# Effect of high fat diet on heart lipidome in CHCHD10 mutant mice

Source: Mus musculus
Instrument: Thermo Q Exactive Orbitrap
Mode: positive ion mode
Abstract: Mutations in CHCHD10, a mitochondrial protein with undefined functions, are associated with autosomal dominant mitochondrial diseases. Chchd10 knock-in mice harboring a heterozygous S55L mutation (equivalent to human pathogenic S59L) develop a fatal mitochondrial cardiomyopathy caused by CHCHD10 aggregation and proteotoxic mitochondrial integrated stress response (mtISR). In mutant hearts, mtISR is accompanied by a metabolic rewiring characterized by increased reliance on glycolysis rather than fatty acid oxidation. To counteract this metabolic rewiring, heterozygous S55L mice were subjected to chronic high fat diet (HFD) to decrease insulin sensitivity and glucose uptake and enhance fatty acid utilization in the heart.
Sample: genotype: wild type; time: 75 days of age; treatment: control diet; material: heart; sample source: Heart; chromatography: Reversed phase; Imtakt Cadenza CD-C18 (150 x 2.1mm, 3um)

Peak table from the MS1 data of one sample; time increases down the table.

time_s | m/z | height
1417 | 1054.8777 | 5.3e5
1417 | 438.3783 | 4.1e5
1417 | 1029.8660 | 4.0e5
1418 | 865.5530 | 1.5e6
1418 | 1138.8780 | 8.7e5
1418 | 849.6930 | 7.7e5
1418 | 902.8148 | 5.8e5
1418 | 929.8352 | 4.5e5
1418 | 823.6765 | 4.1e5
1419 | 369.3511 | 5.1e5
1419 | 914.7781 | 5.0e5
1419 | 856.7377 | 4.2e5
1421 | 1022.8145 | 5.2e6
1421 | 754.6907 | 3.1e6
1421 | 901.7242 | 3.0e6
1421 | 980.8624 | 2.6e6
1421 | 1048.8288 | 1.7e6
1421 | 899.7099 | 9.4e5
1421 | 917.6988 | 9.2e5
1421 | 885.7601 | 8.8e5
1421 | 752.7112 | 6.5e5
1421 | 876.8000 | 6.3e5
1421 | 856.8112 | 4.9e5
1421 | 987.8136 | 4.8e5
1421 | 726.6956 | 4.7e5
1421 | 873.6929 | 4.2e5
1421 | 1058.8482 | 3.9e5
1421 | 516.5133 | 3.6e5
1421 | 1094.9077 | 3.6e5
1422 | 951.7392 | 4.9e6
1422 | 780.7065 | 4.0e6
1422 | 1030.8781 | 2.8e6
1422 | 1016.8626 | 1.9e6
1422 | 875.7076 | 1.2e6
1422 | 409.3822 | 1.1e6
1422 | 1014.8454 | 5.8e5
1422 | 632.5275 | 5.7e5
1422 | 958.7844 | 5.6e5
1422 | 1001.7552 | 5.1e5
1423 | 988.8310 | 1.8e6
